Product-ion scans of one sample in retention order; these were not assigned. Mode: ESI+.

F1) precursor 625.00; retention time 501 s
160.076|1.00
617.329|0.81
497.237|0.81
529.277|0.73
413.348|0.65
328.300|0.48
314.285|0.43
210.086|0.42
201.048|0.41
279.094|0.41
326.285|0.38
282.222|0.34
259.088|0.31
618.333|0.29
280.207|0.26
257.107|0.26
411.200|0.26
265.108|0.24
84.960|0.23
530.282|0.23
290.285|0.23
268.206|0.22
256.100|0.21
302.285|0.21
117.058|0.21
300.271|0.20
316.300|0.20
207.067|0.19
298.254|0.19
437.250|0.19
335.219|0.19
266.191|0.18
130.066|0.18
312.269|0.18
333.204|0.18
498.239|0.17

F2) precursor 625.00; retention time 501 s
529.277|1.00
497.236|0.85
160.076|0.77
413.348|0.65
210.087|0.43
617.330|0.41
328.301|0.36
259.087|0.35
279.094|0.33
314.285|0.33
201.048|0.32
530.281|0.30
282.221|0.27
326.285|0.27
280.206|0.23
265.107|0.21
257.107|0.20
498.239|0.19
84.960|0.19
290.105|0.18
302.285|0.17
298.253|0.16
316.301|0.16
300.271|0.16
414.350|0.16
411.200|0.16
266.190|0.15
130.065|0.15
268.205|0.15
243.092|0.15
117.059|0.14
207.067|0.14
256.100|0.14
618.332|0.14
335.219|0.13
351.182|0.13

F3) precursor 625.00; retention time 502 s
529.277|1.00
497.236|0.79
160.076|0.60
413.349|0.46
210.087|0.38
259.088|0.28
530.280|0.28
328.300|0.28
314.284|0.27
279.094|0.24
201.047|0.24
282.222|0.21
280.207|0.21
326.285|0.21
498.240|0.19
265.107|0.16
257.107|0.16
290.106|0.15
302.285|0.15
617.330|0.15
411.200|0.14
300.272|0.14
84.960|0.14
298.253|0.13
266.190|0.12
316.300|0.12
243.092|0.12
319.151|0.12
256.101|0.12
312.270|0.12
351.182|0.11
130.066|0.11
335.219|0.11
268.206|0.11
414.352|0.11
260.093|0.10

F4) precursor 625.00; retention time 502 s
529.276|1.00
497.236|0.87
160.076|0.70
210.087|0.38
413.346|0.33
314.284|0.32
530.280|0.30
328.299|0.29
259.087|0.26
201.046|0.24
279.094|0.24
326.285|0.24
300.279|0.22
282.221|0.22
498.238|0.22
327.168|0.21
280.205|0.21
84.960|0.19
257.107|0.18
412.322|0.17
265.107|0.17
316.299|0.17
302.285|0.16
266.190|0.15
411.199|0.15
130.065|0.15
243.092|0.14
298.253|0.14
290.106|0.13
256.100|0.13
319.150|0.13
335.218|0.12
207.065|0.12
397.184|0.12
351.180|0.12
312.269|0.11

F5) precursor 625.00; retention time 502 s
497.236|1.00
160.076|0.87
529.276|0.83
412.321|0.58
327.168|0.42
210.087|0.41
314.284|0.40
328.300|0.39
279.094|0.34
201.047|0.33
413.338|0.32
326.284|0.30
282.222|0.30
300.277|0.28
280.206|0.27
84.960|0.25
316.300|0.25
498.238|0.24
257.107|0.24
530.280|0.23
397.184|0.22
259.087|0.22
302.285|0.21
266.190|0.21
265.107|0.20
243.092|0.19
335.218|0.19
256.102|0.19
256.170|0.19
312.268|0.17
319.148|0.16
207.066|0.16
411.199|0.16
248.201|0.16
298.253|0.15
130.066|0.15

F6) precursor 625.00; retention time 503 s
160.076|1.00
497.236|0.89
412.321|0.88
327.169|0.51
328.300|0.51
314.284|0.45
529.277|0.44
201.047|0.43
256.171|0.43
279.094|0.41
326.285|0.35
282.222|0.33
210.087|0.31
280.206|0.30
397.184|0.30
257.108|0.30
316.300|0.29
413.328|0.29
84.960|0.28
265.108|0.26
302.285|0.25
266.190|0.24
243.092|0.24
498.238|0.23
256.101|0.22
335.219|0.22
91.055|0.21
342.178|0.21
248.201|0.20
270.222|0.20
300.269|0.19
312.269|0.19
333.205|0.19
207.066|0.19
262.160|0.18
298.253|0.18

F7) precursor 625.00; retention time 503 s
160.076|1.00
412.322|0.78
256.171|0.61
497.236|0.56
314.285|0.49
328.300|0.46
279.093|0.46
201.047|0.46
327.169|0.43
282.222|0.36
326.285|0.34
467.262|0.33
280.206|0.30
316.300|0.30
84.960|0.30
257.107|0.28
265.108|0.28
397.184|0.27
335.219|0.25
207.066|0.25
270.222|0.24
302.285|0.24
300.271|0.23
248.201|0.23
298.253|0.22
413.324|0.22
243.094|0.22
312.269|0.22
256.101|0.22
529.279|0.20
91.055|0.19
342.179|0.18
266.191|0.18
210.087|0.17
130.065|0.17
340.302|0.17

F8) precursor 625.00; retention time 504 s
160.076|1.00
256.171|0.75
573.303|0.54
328.300|0.48
467.262|0.47
412.322|0.46
201.047|0.44
279.094|0.42
314.284|0.42
497.237|0.42
282.223|0.35
326.285|0.32
265.107|0.31
316.300|0.29
280.206|0.29
270.222|0.29
207.065|0.27
84.960|0.27
335.218|0.25
257.107|0.24
327.168|0.22
302.284|0.22
248.201|0.21
256.101|0.21
300.270|0.21
397.185|0.20
312.268|0.20
243.092|0.19
333.204|0.19
574.305|0.19
429.189|0.19
298.252|0.18
236.145|0.18
130.066|0.18
381.261|0.18
266.191|0.17

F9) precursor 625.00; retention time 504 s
573.303|1.00
160.076|0.74
256.170|0.50
467.262|0.37
328.300|0.37
429.189|0.35
574.306|0.31
497.237|0.31
201.047|0.30
279.094|0.30
207.065|0.28
314.284|0.28
282.222|0.28
265.108|0.26
270.220|0.24
280.206|0.23
326.285|0.22
381.261|0.22
316.299|0.21
335.219|0.21
84.960|0.18
257.107|0.18
149.024|0.17
302.284|0.16
300.270|0.15
243.092|0.15
619.179|0.15
412.320|0.15
256.100|0.15
298.254|0.15
248.200|0.14
312.269|0.14
105.070|0.13
236.143|0.13
130.065|0.12
333.202|0.12

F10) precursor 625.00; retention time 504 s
573.303|1.00
429.188|0.41
160.076|0.41
574.307|0.31
207.066|0.22
256.170|0.22
497.237|0.22
328.300|0.21
279.093|0.18
201.047|0.18
282.222|0.17
467.261|0.17
265.107|0.17
314.284|0.14
149.023|0.14
619.180|0.13
280.206|0.13
326.284|0.13
270.221|0.13
381.260|0.13
335.218|0.12
316.301|0.12
417.225|0.11
257.107|0.10
430.191|0.10
84.960|0.10
229.048|0.10
256.100|0.09
243.092|0.09
298.254|0.09
575.307|0.08
302.284|0.08
413.122|0.08
471.166|0.08
236.143|0.08
268.206|0.08

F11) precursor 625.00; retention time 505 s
573.304|1.00
429.189|0.51
160.076|0.34
574.307|0.32
207.066|0.23
497.237|0.21
328.300|0.19
417.224|0.17
619.182|0.17
265.108|0.16
149.024|0.15
201.047|0.15
282.223|0.14
279.094|0.13
314.284|0.13
256.170|0.11
430.192|0.11
270.222|0.11
280.206|0.11
335.218|0.11
326.285|0.10
316.299|0.09
229.047|0.09
467.262|0.09
381.261|0.09
257.108|0.09
413.125|0.08
84.961|0.08
471.166|0.08
133.088|0.08
621.417|0.07
243.092|0.07
256.101|0.07
298.253|0.07
210.087|0.07
312.269|0.07

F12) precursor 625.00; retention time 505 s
573.303|1.00
429.188|0.61
160.076|0.39
497.236|0.34
574.306|0.29
417.225|0.29
207.065|0.28
265.108|0.23
619.181|0.23
328.299|0.22
149.024|0.19
201.047|0.17
279.094|0.17
282.222|0.16
314.285|0.16
430.191|0.15
280.206|0.12
229.047|0.12
210.086|0.12
257.106|0.12
335.219|0.12
316.300|0.12
326.284|0.11
84.960|0.11
621.416|0.11
270.221|0.11
413.124|0.10
298.253|0.10
471.165|0.10
256.100|0.09
173.062|0.09
243.092|0.09
250.160|0.09
407.246|0.09
299.106|0.08
133.087|0.08

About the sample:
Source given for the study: cover crops
Preparation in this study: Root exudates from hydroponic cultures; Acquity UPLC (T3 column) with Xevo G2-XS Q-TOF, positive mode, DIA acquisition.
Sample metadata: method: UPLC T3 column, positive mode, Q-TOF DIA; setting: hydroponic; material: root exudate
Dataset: CoverCrop RootExudates LCMS/MS DIA
